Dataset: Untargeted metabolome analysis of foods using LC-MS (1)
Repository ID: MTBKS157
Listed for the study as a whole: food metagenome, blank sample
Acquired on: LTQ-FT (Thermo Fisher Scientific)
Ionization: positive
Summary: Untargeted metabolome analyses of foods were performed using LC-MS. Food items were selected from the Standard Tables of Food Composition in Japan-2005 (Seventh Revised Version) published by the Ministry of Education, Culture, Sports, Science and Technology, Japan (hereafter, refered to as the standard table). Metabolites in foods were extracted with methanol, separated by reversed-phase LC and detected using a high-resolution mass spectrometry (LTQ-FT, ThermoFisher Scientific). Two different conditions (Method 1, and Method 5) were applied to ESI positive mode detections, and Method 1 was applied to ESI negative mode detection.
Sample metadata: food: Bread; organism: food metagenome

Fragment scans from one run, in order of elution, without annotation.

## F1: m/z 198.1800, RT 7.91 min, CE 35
{68.9288, 24}
{72.0033, 18}
{81.0293, 16}
{82.8975, 100}
{86.0491, 31}
{92.9339, 20}
{94.9760, 31}
{96.8637, 69}
{106.9647, 35}
{110.9950, 25}
{114.0518, 27}
{120.8318, 56}
{124.9989, 58}
{127.9509, 17}
{135.1130, 27}
{139.0352, 20}
{152.1302, 22}
{156.9563, 85}
{163.1851, 20}
{169.9573, 31}
{179.9872, 68}
{181.0153, 14}

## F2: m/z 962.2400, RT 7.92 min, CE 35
{636.6115, 100}
{886.0536, 57}

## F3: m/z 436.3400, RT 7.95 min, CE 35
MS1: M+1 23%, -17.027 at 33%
{347.9197, 4}
{390.4545, 35}
{391.1517, 100}
{401.8000, 15}
{417.0795, 5}
{419.4654, 12}

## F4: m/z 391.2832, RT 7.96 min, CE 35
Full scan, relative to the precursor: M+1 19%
{113.8708, 5}
{120.8992, 11}
{149.0222, 100}
{150.0163, 35}
{167.0209, 37}
{167.8498, 3}
{262.0007, 4}
{278.9993, 26}
{279.9295, 86}
{303.8241, 8}
{320.8101, 4}
{350.7091, 13}
{354.9684, 7}
{363.7803, 6}
{368.1889, 5}
{375.0009, 48}
{380.3905, 83}
{382.9693, 27}

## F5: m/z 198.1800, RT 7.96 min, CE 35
{69.0065, 14}
{78.9879, 17}
{80.9440, 5}
{83.0407, 34}
{85.9832, 7}
{94.9595, 25}
{96.9266, 27}
{106.9722, 22}
{110.9008, 16}
{112.9402, 6}
{113.9922, 10}
{120.8993, 10}
{124.8672, 19}
{127.9145, 25}
{134.9945, 8}
{138.1382, 5}
{139.0209, 4}
{142.1251, 6}
{151.1311, 5}
{156.9261, 100}
{163.2071, 11}
{180.1555, 22}

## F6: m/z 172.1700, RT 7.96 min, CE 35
{112.9360, 40}
{113.9111, 21}
{123.0573, 12}
{125.9603, 100}
{148.9392, 62}
{154.0954, 28}
{155.1161, 69}

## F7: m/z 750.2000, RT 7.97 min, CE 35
{449.8021, 62}
{692.1306, 95}
{714.9156, 100}
{729.5345, 35}

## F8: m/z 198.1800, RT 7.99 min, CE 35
{66.9539, 3}
{68.9633, 11}
{80.9165, 16}
{82.8935, 33}
{92.9653, 14}
{95.0080, 23}
{96.9115, 54}
{107.0254, 32}
{110.8956, 36}
{114.1093, 13}
{121.0589, 17}
{128.1725, 17}
{134.9755, 7}
{136.8874, 4}
{138.8251, 4}
{142.1239, 17}
{156.8511, 100}
{163.1557, 10}
{170.1416, 24}
{176.9164, 14}
{179.9841, 28}
{181.0310, 10}

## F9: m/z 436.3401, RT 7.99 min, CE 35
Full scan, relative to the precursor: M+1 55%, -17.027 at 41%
{391.0588, 100}
{395.1348, 4}
{396.1402, 8}
{412.3135, 3}

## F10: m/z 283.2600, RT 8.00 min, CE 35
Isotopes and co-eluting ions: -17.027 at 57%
{133.0002, 6}
{149.1588, 3}
{191.0981, 4}
{196.9606, 4}
{213.0425, 4}
{224.9543, 3}
{237.0318, 3}
{241.2852, 12}
{241.9280, 30}
{265.2213, 100}
{267.2130, 3}
{274.3411, 4}

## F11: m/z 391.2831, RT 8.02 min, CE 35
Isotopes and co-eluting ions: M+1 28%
{145.0860, 8}
{148.9818, 100}
{150.0018, 34}
{166.9745, 10}
{168.0699, 15}
{259.0481, 11}
{259.9290, 5}
{261.1846, 5}
{261.8567, 21}
{278.8471, 21}
{280.1160, 92}
{320.9988, 7}
{336.9764, 21}
{342.6758, 22}
{346.1595, 11}
{365.3288, 30}
{374.3179, 91}
{374.9444, 5}
{380.7668, 24}

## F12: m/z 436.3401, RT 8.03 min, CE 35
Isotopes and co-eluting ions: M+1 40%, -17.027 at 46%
{391.0172, 100}
{418.4820, 7}

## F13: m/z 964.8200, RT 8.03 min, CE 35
{861.8210, 52}
{876.8019, 30}
{942.6933, 100}
{946.8141, 57}

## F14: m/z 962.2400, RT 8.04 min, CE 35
{372.7841, 53}
{444.8878, 43}
{624.4219, 100}

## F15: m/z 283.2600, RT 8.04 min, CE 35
{89.1254, 3}
{109.0881, 19}
{110.9833, 4}
{132.9212, 11}
{139.1445, 5}
{149.1294, 15}
{163.0148, 4}
{164.9130, 13}
{176.9556, 3}
{202.8291, 5}
{213.2023, 5}
{224.7867, 10}
{241.1984, 9}
{241.8258, 28}
{247.2764, 29}
{265.1861, 100}
{270.0785, 29}
{270.8891, 5}

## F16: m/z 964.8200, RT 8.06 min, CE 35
{288.5043, 100}
{336.1505, 54}
{945.9959, 35}

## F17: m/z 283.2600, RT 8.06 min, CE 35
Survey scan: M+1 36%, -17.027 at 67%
{108.8480, 5}
{121.0931, 8}
{124.9555, 7}
{149.1466, 8}
{151.1408, 20}
{177.1559, 4}
{185.2007, 5}
{198.9149, 3}
{224.8332, 3}
{241.8190, 28}
{247.1808, 16}
{265.2827, 100}
{266.0273, 4}
{274.2986, 4}

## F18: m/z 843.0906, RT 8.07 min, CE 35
{466.3772, 100}
{612.2112, 80}
{687.4630, 25}

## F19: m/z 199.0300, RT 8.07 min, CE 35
{72.0730, 4}
{78.9644, 11}
{82.9360, 64}
{97.0944, 13}
{98.0359, 19}
{99.9368, 26}
{101.8823, 11}
{106.9382, 16}
{114.0552, 45}
{122.1086, 22}
{123.8922, 16}
{125.1437, 12}
{129.1541, 14}
{137.9205, 8}
{138.9978, 30}
{157.1176, 13}
{157.9490, 100}
{163.1194, 11}
{170.1794, 24}
{171.0850, 35}
{181.1374, 80}

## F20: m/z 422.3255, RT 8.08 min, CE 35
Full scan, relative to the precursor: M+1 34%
{313.8957, 3}
{355.1776, 6}
{377.1278, 12}
{386.3333, 21}
{391.1578, 100}
{398.6749, 5}
{404.2354, 4}
{413.2913, 11}

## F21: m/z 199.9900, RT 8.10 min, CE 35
{115.1535, 4}
{154.0995, 3}
{158.8921, 100}
{176.1933, 3}
{176.9477, 4}
{182.1693, 10}

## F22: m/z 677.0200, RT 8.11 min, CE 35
{608.7124, 37}
{635.4448, 8}
{644.3094, 100}
{656.9597, 41}
{659.0037, 71}

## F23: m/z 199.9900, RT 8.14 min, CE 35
{153.9704, 5}
{158.8056, 100}
{181.9943, 10}
{182.9482, 4}

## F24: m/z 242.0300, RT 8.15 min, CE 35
{168.0126, 5}
{170.9453, 4}
{189.0910, 3}
{200.8983, 100}
{205.8143, 5}
{214.1197, 8}
{225.1438, 9}
{235.2484, 7}

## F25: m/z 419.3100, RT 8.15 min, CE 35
{148.9703, 28}
{167.0179, 12}
{244.7444, 7}
{274.9035, 97}
{293.1999, 21}
{346.7386, 16}
{354.8197, 8}
{360.3349, 23}
{372.9776, 23}
{374.9019, 12}
{378.2872, 100}
{379.3714, 16}
{383.2295, 23}
{384.8106, 21}
{389.3678, 73}
{395.9122, 32}
{400.7010, 10}
{402.1400, 18}
{409.7997, 13}

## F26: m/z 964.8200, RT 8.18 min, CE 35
{349.9984, 100}
{795.7498, 100}

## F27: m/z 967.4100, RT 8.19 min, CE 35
{262.0820, 48}
{296.0555, 62}
{381.8864, 78}
{413.8761, 56}
{636.3878, 100}
{676.3528, 43}
{927.1065, 28}
{952.5444, 35}

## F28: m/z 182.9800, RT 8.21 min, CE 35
{141.8634, 100}

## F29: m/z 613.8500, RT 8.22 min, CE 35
{317.2556, 34}
{538.8590, 72}
{596.0298, 100}

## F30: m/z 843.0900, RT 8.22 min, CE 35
{716.3563, 43}
{753.4382, 14}
{780.5763, 100}

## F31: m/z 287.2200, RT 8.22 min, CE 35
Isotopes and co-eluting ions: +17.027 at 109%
{139.1387, 20}
{147.8387, 15}
{154.9160, 10}
{173.0893, 49}
{199.0367, 50}
{204.7585, 14}
{214.8785, 12}
{221.8184, 75}
{223.1468, 25}
{224.9510, 70}
{243.0038, 23}
{245.0981, 37}
{245.8089, 77}
{250.7227, 10}
{259.1034, 13}
{269.2896, 100}
{270.2598, 8}

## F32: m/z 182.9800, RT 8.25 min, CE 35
{141.8364, 100}

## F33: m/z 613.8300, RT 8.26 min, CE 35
{283.1000, 28}
{357.1057, 55}
{465.3909, 23}
{483.2928, 11}
{560.2194, 100}
{565.5468, 81}
{567.7969, 22}
{578.2513, 30}

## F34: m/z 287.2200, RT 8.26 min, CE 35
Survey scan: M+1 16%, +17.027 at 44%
{125.0281, 13}
{173.8387, 34}
{174.8295, 5}
{189.1173, 9}
{223.0934, 22}
{225.1294, 19}
{228.0569, 8}
{229.2374, 10}
{231.1297, 4}
{241.8369, 6}
{250.8422, 4}
{264.0474, 8}
{269.0209, 20}
{269.8616, 12}
{270.7287, 20}
{277.8620, 100}

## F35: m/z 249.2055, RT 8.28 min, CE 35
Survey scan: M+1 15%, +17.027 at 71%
{101.0553, 5}
{114.8519, 26}
{158.9172, 6}
{172.9942, 100}
{174.8747, 5}
{230.9604, 17}
{240.8989, 3}
{244.3093, 5}

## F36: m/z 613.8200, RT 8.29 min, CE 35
{358.8062, 100}
{427.6163, 38}
{524.8664, 65}

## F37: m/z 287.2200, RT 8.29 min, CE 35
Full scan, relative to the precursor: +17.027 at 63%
{163.0916, 17}
{198.9620, 8}
{224.9615, 52}
{228.0013, 29}
{241.8532, 19}
{246.0378, 100}
{251.9947, 26}
{269.1031, 12}
{277.7431, 52}

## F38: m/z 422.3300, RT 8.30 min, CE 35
{355.3449, 4}
{381.1479, 4}
{391.1260, 100}

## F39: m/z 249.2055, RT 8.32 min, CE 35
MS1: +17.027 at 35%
{116.9832, 9}
{158.8314, 3}
{172.8916, 100}
{174.9978, 8}
{203.0529, 8}
{220.7528, 9}
{228.8478, 4}
{230.8722, 13}
{240.0759, 5}

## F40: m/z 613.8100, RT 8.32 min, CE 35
{309.2148, 84}
{484.5117, 87}
{495.2222, 63}
{536.6520, 61}
{555.0313, 59}
{572.1949, 100}

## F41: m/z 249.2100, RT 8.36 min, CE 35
{100.9792, 4}
{114.9338, 34}
{116.8761, 9}
{132.9547, 3}
{135.0089, 4}
{158.9785, 11}
{173.0553, 100}
{174.9293, 18}
{191.0979, 4}
{193.0291, 5}
{220.8560, 6}
{230.9081, 9}
{242.9901, 5}
{243.9605, 5}

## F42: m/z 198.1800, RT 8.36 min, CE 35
{66.9256, 12}
{68.9691, 11}
{71.9404, 17}
{80.9705, 8}
{82.9377, 44}
{93.0441, 16}
{94.9750, 64}
{96.8622, 52}
{98.8815, 6}
{100.0686, 17}
{107.0035, 34}
{110.9680, 37}
{114.0150, 9}
{121.0637, 23}
{124.1024, 9}
{124.9445, 20}
{135.1674, 12}
{142.0463, 15}
{156.9571, 100}
{162.8503, 9}
{180.0044, 58}
{181.1670, 15}

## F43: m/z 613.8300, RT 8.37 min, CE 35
{269.1597, 14}
{357.0047, 21}
{394.2290, 19}
{437.3577, 16}
{488.9684, 16}
{501.8956, 22}
{523.0518, 86}
{568.3641, 43}
{578.0280, 100}
{585.2449, 61}
{594.8825, 15}
{596.8262, 50}

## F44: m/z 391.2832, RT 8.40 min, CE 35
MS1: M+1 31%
{149.1250, 100}
{150.1732, 16}
{166.8625, 41}
{260.9691, 18}
{278.9441, 12}
{339.3994, 12}
{374.0054, 43}

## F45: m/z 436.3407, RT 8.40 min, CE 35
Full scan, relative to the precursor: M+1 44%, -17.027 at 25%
{389.9296, 4}
{391.0728, 100}
{409.9299, 9}
{423.9464, 3}
{425.2793, 8}

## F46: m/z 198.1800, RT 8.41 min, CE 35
{69.0458, 12}
{80.9799, 13}
{82.8706, 63}
{85.8814, 21}
{94.9758, 24}
{95.8791, 8}
{97.0204, 35}
{100.0683, 18}
{106.9886, 31}
{109.1428, 13}
{111.0806, 9}
{114.0581, 6}
{120.9402, 35}
{125.0650, 12}
{127.9858, 30}
{156.8175, 100}
{162.1797, 5}
{163.1290, 10}
{169.9273, 18}
{174.0965, 9}
{180.1117, 44}
{180.9580, 20}

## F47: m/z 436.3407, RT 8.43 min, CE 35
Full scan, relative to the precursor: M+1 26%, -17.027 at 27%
{148.8300, 4}
{278.8949, 4}
{346.7948, 3}
{391.1535, 100}
{394.9390, 4}
{417.9630, 5}

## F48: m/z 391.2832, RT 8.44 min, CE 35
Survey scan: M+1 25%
{148.9257, 100}
{167.1086, 17}
{260.8857, 35}
{279.0977, 11}
{279.9637, 65}
{311.7918, 18}
{350.7452, 37}
{353.1305, 42}
{374.9641, 24}
{380.3102, 79}

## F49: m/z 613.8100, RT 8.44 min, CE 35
{437.8929, 100}
{467.6846, 17}
{480.0611, 79}
{501.4691, 62}
{515.4130, 29}
{523.1183, 43}
{523.9720, 76}
{544.4659, 39}
{564.9915, 27}
{567.1555, 45}
{577.9883, 15}
{596.7245, 95}
{601.5208, 80}

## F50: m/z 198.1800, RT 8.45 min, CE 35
{68.9902, 16}
{72.0526, 12}
{79.0329, 11}
{83.0193, 62}
{86.0290, 20}
{92.9325, 24}
{94.9729, 13}
{97.1051, 76}
{99.9921, 20}
{107.0397, 61}
{111.0294, 36}
{114.0881, 18}
{120.9003, 22}
{124.9099, 12}
{128.0385, 26}
{139.1058, 18}
{142.1769, 13}
{155.8191, 11}
{156.9529, 100}
{163.2120, 24}
{179.9637, 52}
{191.8707, 11}

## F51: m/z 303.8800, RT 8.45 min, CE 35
{218.8572, 8}
{227.0842, 3}
{262.8673, 100}
{280.7750, 28}
{292.1440, 3}
{297.2624, 9}

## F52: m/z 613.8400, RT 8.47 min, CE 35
{417.3554, 52}
{509.6796, 78}
{566.9066, 45}
{573.0638, 100}
{577.9631, 80}
{585.4792, 83}

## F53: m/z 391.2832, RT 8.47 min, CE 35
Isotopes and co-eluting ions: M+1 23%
{148.9663, 100}
{150.0970, 50}
{166.8565, 31}
{260.3224, 11}
{261.0719, 28}
{262.9474, 8}
{270.2270, 5}
{279.0664, 23}
{279.9816, 49}
{343.8368, 12}
{346.3710, 28}
{348.8329, 9}
{351.0894, 7}
{369.9923, 4}
{374.0417, 18}
{375.2791, 13}
{386.0102, 10}

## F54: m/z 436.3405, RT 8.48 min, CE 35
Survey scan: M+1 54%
{391.0485, 100}
{407.6904, 6}
{419.1804, 4}
{422.7630, 7}
{427.2676, 9}

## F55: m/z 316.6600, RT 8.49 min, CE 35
{226.5790, 8}
{235.6108, 8}
{298.6432, 21}
{307.6805, 100}
{308.5529, 6}

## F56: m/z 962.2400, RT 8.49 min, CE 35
{368.9171, 70}
{735.4079, 48}
{863.9002, 100}
{887.7292, 69}

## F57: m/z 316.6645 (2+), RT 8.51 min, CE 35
{144.7020, 3}
{226.5844, 9}
{235.5296, 7}
{281.3925, 4}
{289.3793, 4}
{298.6651, 31}
{304.4635, 3}
{307.6355, 100}
{308.4611, 6}
{452.5023, 4}
{470.3867, 12}

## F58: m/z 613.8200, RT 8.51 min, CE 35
{419.3758, 50}
{429.4269, 100}
{547.6517, 28}
{578.7391, 77}
{599.7850, 49}

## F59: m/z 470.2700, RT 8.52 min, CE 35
{158.0426, 4}
{185.1832, 12}
{232.1940, 17}
{305.3345, 5}
{332.3778, 14}
{344.1673, 5}
{350.2014, 5}
{378.1920, 13}
{380.3037, 5}
{383.3197, 5}
{396.3175, 5}
{399.1385, 9}
{401.4549, 9}
{416.2746, 9}
{421.2711, 5}
{428.6526, 5}
{434.3200, 57}
{435.4401, 7}
{450.0222, 8}
{452.4171, 100}
{453.3115, 6}
{461.0061, 15}

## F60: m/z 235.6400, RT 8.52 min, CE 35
{144.9341, 4}
{154.9104, 8}
{175.0276, 5}
{179.0638, 100}
{179.8719, 8}
{189.0364, 12}
{193.9485, 23}
{206.9865, 8}
{208.2490, 3}
{212.9261, 4}

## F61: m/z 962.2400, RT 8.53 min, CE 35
{463.7594, 13}
{483.0930, 11}
{656.3324, 100}
{918.0220, 57}
{944.6251, 38}

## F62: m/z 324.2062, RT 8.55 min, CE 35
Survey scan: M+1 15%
{212.1639, 4}
{268.1714, 100}

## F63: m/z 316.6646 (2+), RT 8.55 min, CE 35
{145.0395, 5}
{220.5475, 4}
{235.6127, 10}
{289.9315, 4}
{298.7684, 31}
{307.6357, 100}
{308.3043, 15}
{374.6252, 3}
{470.2476, 14}
